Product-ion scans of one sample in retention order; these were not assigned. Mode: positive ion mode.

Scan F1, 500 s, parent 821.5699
184.0513 24
262.2374 100
263.2412 23
286.0553 58
500.4789 15
518.4891 21
548.2966 14
760.5301 13
803.5563 49
804.5643 35

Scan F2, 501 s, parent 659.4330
137.0334 25
175.1251 21
339.1845 25
341.2004 23
355.1779 100
356.1877 17
534.5211 18
656.4081 52
657.4087 44
659.4261 77

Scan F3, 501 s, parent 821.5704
146.9571 27
184.0521 100
262.2382 84
263.2391 23
286.0566 71
759.5295 47
760.5250 25
803.5608 69
804.5629 32
818.5949 26

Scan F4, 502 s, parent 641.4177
262.2385 35
280.2504 21
355.1779 93
356.1787 31
500.4774 45
502.4945 26
518.4899 41
520.5090 32
639.4009 22
641.4164 100

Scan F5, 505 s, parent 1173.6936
184.0510 4
226.9379 3
625.4163 6
798.4814 4
857.4915 14
858.4930 14
859.4999 5
1157.6957 4
1171.7035 6
1173.6938 100

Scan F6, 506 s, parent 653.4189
339.1814 5
341.1982 3
355.1789 3
367.1791 68
368.1825 16
651.4166 4
653.4191 100

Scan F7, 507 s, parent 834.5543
113.1035 14
184.0520 24
305.1981 76
309.3029 14
631.5318 100
632.5274 54
649.5422 34
650.5474 17
832.5911 18
832.7295 14

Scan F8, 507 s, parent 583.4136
119.0567 90
121.0735 79
133.0737 61
145.0766 67
157.0766 98
159.0929 54
171.0949 60
197.1116 57
199.1275 60
209.1138 100

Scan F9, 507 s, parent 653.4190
339.1822 4
353.1648 3
355.1765 3
367.1801 43
368.1830 12
369.1844 2
371.1758 2
650.4299 2
651.4175 3
653.4189 100

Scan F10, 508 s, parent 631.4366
179.0850 72
262.2393 53
353.1640 29
486.4621 74
487.4623 24
504.4740 90
505.4768 21
628.4382 60
629.4425 100
631.4424 34

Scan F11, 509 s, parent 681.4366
369.1943 26
370.1987 8
387.2063 5
399.2050 7
429.2180 14
621.4093 7
622.4210 4
625.4204 3
679.4158 2
681.4352 100

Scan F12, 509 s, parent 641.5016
260.2220 35
262.2379 20
334.3010 22
355.1781 22
498.4628 78
499.4667 32
500.4791 29
516.4746 100
517.4761 41
518.4883 34

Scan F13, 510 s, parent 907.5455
104.0762 8
132.0755 6
184.0527 5
390.0284 5
445.2593 5
538.5145 5
659.3626 10
767.4687 6
851.5600 6
907.5438 100

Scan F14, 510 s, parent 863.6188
104.0763 55
184.0521 99
305.1992 96
306.2045 24
310.0914 24
328.1044 85
482.3577 26
860.6137 60
861.6202 31
863.6152 100

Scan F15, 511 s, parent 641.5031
260.2227 36
262.2375 16
334.3007 29
355.1798 21
498.4637 81
499.4681 24
500.4793 26
516.4747 100
517.4779 39
518.4907 28

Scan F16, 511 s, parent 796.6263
184.0521 100
185.0548 5
793.4779 11
796.6208 9

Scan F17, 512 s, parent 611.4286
337.1664 34
338.1728 9
355.0602 6
355.1790 100
356.1812 22
357.1866 7
593.4167 14
594.4193 7
609.4152 6
611.4285 56

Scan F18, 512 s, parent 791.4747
184.0520 76
456.4006 3
515.2560 18
516.2661 4
517.2733 12
518.2805 5
791.4744 100

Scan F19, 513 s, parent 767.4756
135.0908 4
184.0521 100
185.0538 5
491.2562 6
517.2748 8
709.5171 12
710.5163 5
765.4862 5
767.4729 53

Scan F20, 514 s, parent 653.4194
137.0328 7
145.0749 7
339.1815 29
353.1624 9
355.1770 16
367.1791 100
368.1825 17
650.3923 7
651.4331 7
653.4143 52

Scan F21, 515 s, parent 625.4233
339.1834 17
340.1858 4
477.9854 6
540.0035 13
558.0161 5
622.0289 100
623.0317 24
625.4236 18

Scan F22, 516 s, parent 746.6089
184.0522 100
185.0560 6
339.1840 8
746.6053 6

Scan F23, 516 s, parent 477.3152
153.0294 8
154.0365 6
165.0688 23
166.0692 8
184.0486 5
251.0338 7
365.1819 34
475.3314 6
475.4082 5
477.3158 100

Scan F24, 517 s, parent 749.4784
184.0522 100
185.0551 7
339.1825 21
340.1857 6
433.2659 9
746.6095 5
749.4782 57

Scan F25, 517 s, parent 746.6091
184.0521 100
185.0560 5
339.1828 13
433.2658 7
746.6088 7

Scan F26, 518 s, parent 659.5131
262.2383 72
263.2407 14
296.2451 19
486.4664 8
498.4665 7
516.4746 87
517.4771 37
534.4860 100
535.4898 42
536.4888 6

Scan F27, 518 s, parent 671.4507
262.2372 9
308.2821 9
355.1782 29
356.1823 12
528.5124 23
546.5225 18
547.5249 12
611.4316 17
669.4167 14
671.4494 100

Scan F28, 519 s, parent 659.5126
262.2379 74
263.2422 17
296.2459 18
486.4646 9
498.4637 8
516.4742 91
517.4774 34
534.4853 100
535.4882 36
536.4920 9

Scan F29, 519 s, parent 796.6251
184.0522 100
185.0564 7
527.2967 4
793.4916 12
794.4951 7
796.6246 9

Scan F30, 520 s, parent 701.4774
137.0331 3
262.2394 8
404.2717 5
448.2405 3
451.2770 35
452.2785 10
453.2809 3
642.5062 31
699.4458 7
701.4739 100

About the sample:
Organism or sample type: Sarcophyton glaucum
MS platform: maXis
Study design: Crude extracts of Sarcophyton soft corals collected around Palau were profiled by LC-MS/MS to explore cembranoid diterpene chemistry. Samples cover two species and genetic clades from several reef sites, alongside reference cembranoid standards and blanks.
Preparation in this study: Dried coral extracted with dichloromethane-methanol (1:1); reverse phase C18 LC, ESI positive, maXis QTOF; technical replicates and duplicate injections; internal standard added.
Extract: dichloromethane-methanol (1:1)
Method: C18 reverse phase, ESI positive, maXis
Latitude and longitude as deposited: 7.54 N, 134.47 E
Strain: S. glaucum clade F
Material: soft coral crude extract
Setting: West Channel
Dataset: Sarcophyton coral samples from Palau
Accession: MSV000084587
